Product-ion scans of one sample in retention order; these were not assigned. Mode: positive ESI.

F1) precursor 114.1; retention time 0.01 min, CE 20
{"peaks": [[114.1,0.96],[70.1,1.00]]}

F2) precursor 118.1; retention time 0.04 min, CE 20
{"peaks": [[72.1,1.00]]}

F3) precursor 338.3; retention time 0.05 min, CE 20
{"peaks": [[338.4,1.00],[90.1,0.73]]}

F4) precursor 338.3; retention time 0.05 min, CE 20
{"peaks": [[338.3,1.00]]}

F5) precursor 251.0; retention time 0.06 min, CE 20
{"peaks": [[251.0,0.43],[242.0,0.75],[224.0,1.00],[197.0,0.50]]}

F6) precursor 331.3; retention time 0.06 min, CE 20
{"peaks": [[149.0,0.26],[91.1,1.00]]}

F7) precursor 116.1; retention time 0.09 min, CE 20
{"peaks": [[72.1,1.00],[70.1,0.40]]}

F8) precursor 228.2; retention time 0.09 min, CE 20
{"peaks": [[109.1,0.76],[95.1,1.00]]}

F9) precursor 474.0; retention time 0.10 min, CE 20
{"peaks": [[474.0,1.00],[465.0,0.72]]}

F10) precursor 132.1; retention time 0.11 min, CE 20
{"peaks": [[86.1,1.00]]}

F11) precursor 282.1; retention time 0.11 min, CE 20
{"peaks": [[282.1,1.00],[73.0,0.82]]}

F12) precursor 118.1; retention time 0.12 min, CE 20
{"peaks": [[72.1,1.00],[70.1,0.22]]}

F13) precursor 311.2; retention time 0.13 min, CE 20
{"peaks": [[311.2,0.40],[149.0,0.42],[91.1,1.00]]}

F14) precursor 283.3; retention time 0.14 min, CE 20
{"peaks": [[73.0,1.00]]}

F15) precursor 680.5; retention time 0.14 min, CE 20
{"peaks": [[665.5,0.12],[664.5,0.56],[663.5,1.00],[607.4,0.18]]}

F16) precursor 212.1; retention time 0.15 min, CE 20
{"peaks": [[212.1,1.00]]}

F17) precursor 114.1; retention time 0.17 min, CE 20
{"peaks": [[114.1,1.00],[70.1,0.96]]}

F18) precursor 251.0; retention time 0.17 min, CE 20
{"peaks": [[251.0,0.37],[242.0,0.74],[224.0,1.00],[197.0,0.69]]}

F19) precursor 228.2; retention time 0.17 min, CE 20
{"peaks": [[109.1,1.00],[95.1,0.93],[83.1,0.82],[81.1,0.63],[67.1,0.62]]}

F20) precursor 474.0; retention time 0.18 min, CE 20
{"peaks": [[474.0,1.00],[465.0,0.81]]}

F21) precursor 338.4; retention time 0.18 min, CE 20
{"peaks": [[338.3,1.00]]}

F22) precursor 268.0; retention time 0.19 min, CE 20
{"peaks": [[252.0,0.24],[251.0,1.00],[242.0,0.33],[224.0,0.53],[197.0,0.12]]}

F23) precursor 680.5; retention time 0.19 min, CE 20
{"peaks": [[665.5,0.11],[664.5,0.50],[663.5,1.00],[607.4,0.21]]}

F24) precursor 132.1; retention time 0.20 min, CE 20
{"peaks": [[89.1,0.21],[86.1,1.00]]}

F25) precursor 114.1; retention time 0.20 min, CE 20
{"peaks": [[114.1,0.59],[70.1,1.00]]}

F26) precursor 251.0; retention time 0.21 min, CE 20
{"peaks": [[251.0,0.72],[242.0,0.75],[224.0,1.00],[197.0,0.56]]}

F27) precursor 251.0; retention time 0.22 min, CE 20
{"peaks": [[251.0,0.47],[242.0,0.83],[224.0,1.00],[197.0,0.84]]}

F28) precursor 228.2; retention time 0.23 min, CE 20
{"peaks": [[109.1,0.56],[95.1,1.00]]}

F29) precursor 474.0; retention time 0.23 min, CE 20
{"peaks": [[474.0,1.00]]}

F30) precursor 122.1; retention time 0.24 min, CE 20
{"peaks": [[122.1,1.00]]}

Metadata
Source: Homo sapiens
MS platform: Bruker Impact II QqTOF
This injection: material: serum; clinical group: compensated NAFLD-related cirrhosis; method: HILIC; SeQuant ZIC-pHILIC Column; Bruker Impact II QqTOF; chromatography: HILIC; SeQuant ZIC-pHILIC Column
Dataset: Cirrhosis-related metabolomics study
